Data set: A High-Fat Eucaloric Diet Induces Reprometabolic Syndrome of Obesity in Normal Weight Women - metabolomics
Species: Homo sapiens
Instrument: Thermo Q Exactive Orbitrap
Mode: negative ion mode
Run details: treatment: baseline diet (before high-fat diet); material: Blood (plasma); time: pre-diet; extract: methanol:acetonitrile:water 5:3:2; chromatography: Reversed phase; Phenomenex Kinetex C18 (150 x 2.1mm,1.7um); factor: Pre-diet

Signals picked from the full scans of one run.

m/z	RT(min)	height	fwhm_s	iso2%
283.228	2.34	1.1e5	2	-
587.239	2.34	9.0e4	16	-
158.975	2.34	5.1e4	1	-
805.581	2.34	4.3e4	2	-
339.254	2.34	6.8e4	6	-
229.121	2.35	6.1e4	3	-
250.145	2.36	3.4e5	2	-
207.088	2.36	7.8e4	5	-
178.073	2.36	7.2e4	2	-
164.065	2.36	6.5e4	7	-
467.322	2.36	6.3e4	3	-
197.058	2.36	5.8e4	3	-
269.116	2.36	5.7e4	3	-
268.132	2.36	5.5e4	2	-
77.013	2.36	5.1e4	2	-
192.077	2.36	1.2e5	3	-
158.054	2.36	1.2e5	2	-
241.084	2.36	8.6e4	2	-
137.054	2.36	7.8e4	2	-
137.071	2.36	7.7e4	3	-
215.094	2.36	6.9e4	2	-
195.067	2.36	6.3e4	2	-
149.054	2.36	5.9e4	2	-
151.070	2.36	5.6e4	5	-
366.273	2.36	5.4e4	2	-
135.038	2.36	5.4e4	2	-
409.262	2.37	1.2e5	21	-
179.093	2.37	7.1e4	10	-
199.081	2.37	5.2e4	2	-
84.020	2.38	7.2e4	4	-
141.066	2.38	6.5e4	22	-
115.014	2.38	6.2e4	4	-
351.254	2.38	4.1e4	3	-
211.170	2.38	3.6e5	2	-
257.212	2.39	2.0e5	6	-
617.063	2.39	1.8e5	2	-
535.274	2.39	1.5e5	25	-
549.290	2.39	9.9e4	24	-
327.254	2.39	7.7e4	2	-
474.388	2.39	6.5e4	16	-
461.328	2.39	6.4e4	3	-
418.344	2.39	5.8e4	9	-
366.167	2.39	5.5e4	2	-
509.261	2.39	2.0e5	19	-
456.271	2.39	1.2e5	24	-
389.331	2.39	1.0e5	12	-
481.354	2.39	9.8e4	3	-
122.054	2.39	8.1e4	9	-
116.932	2.39	7.7e4	9	-
203.057	2.39	7.7e4	5	-
785.671	2.39	6.3e4	13	-
392.320	2.39	6.2e4	7	-
147.055	2.39	5.7e4	5	-
168.077	2.39	5.7e4	3	-
258.100	2.39	4.8e4	3	-
139.070	2.39	4.4e4	4	-
779.519	2.40	1.8e5	17	-
249.186	2.40	1.5e5	3	-
545.210	2.40	7.6e4	12	-
528.256	2.40	5.9e4	4	-
491.299	2.40	5.0e4	4	-
96.066	2.40	4.1e4	3	-
877.580	2.40	3.9e4	4	-
529.466	2.40	1.9e5	2	-
607.444	2.40	1.1e5	2	-
536.277	2.40	5.4e4	4	-
587.340	2.40	5.1e4	3	-
618.486	2.40	5.0e4	10	-
100.998	2.41	2.6e5	4	-
267.158	2.41	8.3e4	1	-
265.121	2.41	7.1e4	4	-
148.087	2.41	6.5e4	9	-
190.109	2.41	5.9e4	7	-
92.032	2.41	9.9e4	30	-
116.924	2.41	7.0e4	5	-
582.378	2.41	4.5e4	2	-
299.260	2.42	2.9e5	5	-
275.202	2.42	1.4e5	2	-
657.336	2.42	6.2e4	8	-
375.274	2.42	5.8e4	3	-
375.262	2.42	3.9e4	3	-
535.353	2.42	3.5e4	3	-
396.349	2.43	2.8e5	4	-
521.259	2.43	1.4e5	24	-
526.203	2.43	1.1e5	24	-
195.067	2.43	9.0e4	4	-
279.233	2.43	5.8e4	2	-
245.116	2.43	5.2e4	3	-
382.333	2.43	5.0e4	1	-
745.560	2.43	4.9e4	4	-
306.201	2.43	1.8e5	3	-
780.520	2.43	1.2e5	15	-
129.975	2.43	9.5e4	47	-
468.235	2.43	9.1e4	26	-
268.132	2.44	8.0e4	4	-
181.051	2.44	7.3e4	9	-
270.111	2.44	5.6e4	4	-
248.080	2.44	4.6e4	2	-
299.202	2.44	2.3e5	2	-
389.283	2.44	9.2e4	11	-
